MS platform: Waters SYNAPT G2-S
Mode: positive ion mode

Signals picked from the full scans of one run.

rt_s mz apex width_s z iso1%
358 194.115 6.6e2 20 - -
361 836.225 9.2e2 47 1 52
362 423.192 1.2e3 80 - -
363 439.166 6.2e2 51 - -
364 833.228 3.6e3 356 - -
369 836.217 8.1e2 18 1 33
376 150.110 6.4e2 36 - -
380 800.241 7.7e2 12 1 62
383 310.164 6.2e2 14 - -
385 315.080 6.7e2 11 - -
411 252.141 1.0e3 12 1 19
414 836.215 6.2e2 5 - -
420 762.206 1.1e3 96 - -
421 288.083 6.5e2 34 - -
421 285.330 6.4e2 31 - -
423 355.065 7.9e2 18 - -
427 687.194 1.1e3 9 - -
431 612.172 6.9e2 126 - -
432 267.130 6.7e2 12 - -
432 289.067 6.5e2 22 - -
437 687.190 1.4e3 115 1 19
452 294.169 7.8e2 23 1 21
454 258.275 7.0e2 8 - -
455 281.085 1.1e3 70 1 18
455 288.083 7.3e2 19 - -
456 836.218 6.6e2 18 - -
457 385.140 8.3e2 20 - -
457 446.128 8.0e2 20 - -
458 275.101 1.0e3 20 - -
459 836.226 8.2e2 65 1 41
460 375.092 2.5e3 20 - -
460 402.091 1.1e3 15 1 33
460 471.175 6.1e2 20 - -
462 835.226 1.7e3 127 - -
462 289.068 7.8e2 20 - -
463 359.119 1.7e3 20 - -
463 392.240 8.6e2 18 - -
465 230.244 8.0e2 5 - -
466 430.155 6.2e2 19 - -
467 265.112 1.3e3 20 1 20
467 386.118 6.7e2 17 - -
467 169.131 6.5e2 57 - -
476 279.089 8.1e2 22 - -
478 688.188 6.7e2 34 - -
492 289.067 6.9e2 19 - -
492 386.118 6.3e2 14 1 33
493 471.176 6.3e2 24 - -
495 550.621 6.6e2 25 - -
496 612.172 7.5e2 56 - -
496 294.171 6.3e2 7 - -
502 612.174 8.7e2 17 - -
503 836.228 7.3e2 12 - -
505 761.208 2.1e3 129 - -
514 182.187 6.3e2 19 - -
515 275.103 8.2e2 8 - -
525 836.225 7.9e2 47 - -
528 762.212 6.8e2 8 - -
537 150.110 8.1e2 24 - -
538 385.141 1.1e3 11 - -
539 299.106 2.5e3 16 - -
539 402.092 1.1e3 28 1 33
539 487.150 8.2e2 23 - -
539 471.178 7.5e2 15 - -
539 231.062 7.5e2 33 - -
541 136.060 1.5e3 8 - -
541 164.090 1.1e3 6 - -
541 118.084 1.1e3 6 - -
541 764.629 6.6e2 7 - -
542 182.078 1.1e3 6 - -
542 149.024 7.1e2 6 - -
542 432.173 6.6e2 5 - -
542 302.099 6.5e2 9 - -
543 236.146 1.8e3 7 - -
543 268.100 1.5e3 7 - -
543 154.084 7.7e2 6 - -
544 375.093 2.9e3 16 - -
544 315.080 2.4e3 27 1 23
544 401.115 1.5e3 29 - -
544 446.129 1.0e3 9 - -
544 279.089 8.9e2 140 1 28
547 281.085 9.5e2 16 - -
550 265.112 1.0e3 16 - -
551 230.245 6.2e2 20 - -
562 158.949 7.7e2 9 - -
562 182.985 6.9e2 7 - -
563 280.960 1.7e3 5 - -
564 302.942 6.5e2 8 - -
566 118.085 1.1e3 8 - -
567 164.090 9.3e2 8 - -
567 240.229 6.4e2 14 - -
568 168.045 9.6e2 23 - -
569 268.100 1.5e3 12 1 13
570 573.185 9.6e2 12 1 23
570 557.212 7.4e2 20 - -
570 226.177 7.0e2 9 - -
571 386.119 9.6e2 15 - -
574 375.093 2.7e3 14 - -
574 359.119 2.0e3 16 - -
574 281.086 1.2e3 16 1 15
574 231.063 1.0e3 15 1 20
